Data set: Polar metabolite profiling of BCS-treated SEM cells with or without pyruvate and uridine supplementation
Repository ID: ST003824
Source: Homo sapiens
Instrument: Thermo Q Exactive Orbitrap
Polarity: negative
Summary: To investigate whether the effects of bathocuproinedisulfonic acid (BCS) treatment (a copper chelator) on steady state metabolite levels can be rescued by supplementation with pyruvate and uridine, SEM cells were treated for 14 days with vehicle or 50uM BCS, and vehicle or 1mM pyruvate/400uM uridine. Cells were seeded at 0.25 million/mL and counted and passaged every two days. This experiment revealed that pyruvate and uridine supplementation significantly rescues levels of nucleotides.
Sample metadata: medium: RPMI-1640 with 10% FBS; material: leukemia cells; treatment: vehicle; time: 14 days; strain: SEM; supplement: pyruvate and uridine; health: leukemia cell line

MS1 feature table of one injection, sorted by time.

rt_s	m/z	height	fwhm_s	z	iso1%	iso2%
464	390.982	1.1e5	32	-	-	-
464	163.113	8.6e4	29	-	-	-
465	401.057	4.6e5	35	-	-	-
465	87.009	1.2e6	27	-	-	-
465	229.986	2.1e5	3	-	-	-
465	193.072	1.5e5	12	-	-	-
465	100.988	6.7e4	18	-	-	-
467	135.030	1.5e6	37	-	-	-
467	95.980	1.7e5	54	-	-	-
467	161.046	7.7e4	23	-	-	-
467	169.051	7.1e4	24	-	-	-
467	177.092	7.1e4	23	-	-	-
467	152.981	6.7e4	15	-	-	-
468	364.053	1.7e5	24	-	-	-
468	185.112	1.1e5	44	-	-	-
468	319.987	7.2e4	17	-	-	-
468	423.070	7.2e4	12	-	-	-
468	96.009	7.0e4	14	-	-	-
468	523.074	6.5e4	21	-	-	-
468	213.040	6.4e4	9	-	-	-
468	422.055	6.3e4	14	-	-	-
468	130.999	6.2e4	12	-	-	-
468	113.061	6.1e4	11	-	-	-
470	166.054	3.8e5	44	-	-	-
470	323.062	2.5e5	23	1	17	-
470	197.996	1.4e5	26	-	-	-
470	131.018	1.2e5	26	-	-	-
470	200.986	8.7e4	24	-	-	-
470	172.958	8.3e4	17	-	-	-
470	183.013	7.6e4	23	-	-	-
470	305.051	7.3e4	24	-	-	-
470	125.024	7.2e4	14	-	-	-
470	128.997	6.9e4	20	-	-	-
470	273.947	6.8e4	11	-	-	-
470	189.052	6.5e4	15	-	-	-
471	386.035	6.8e4	15	-	-	-
471	270.946	1.1e6	10	1	8	92
471	365.993	9.4e5	31	-	-	-
471	408.060	4.7e5	34	-	-	-
471	259.046	1.6e5	41	-	-	-
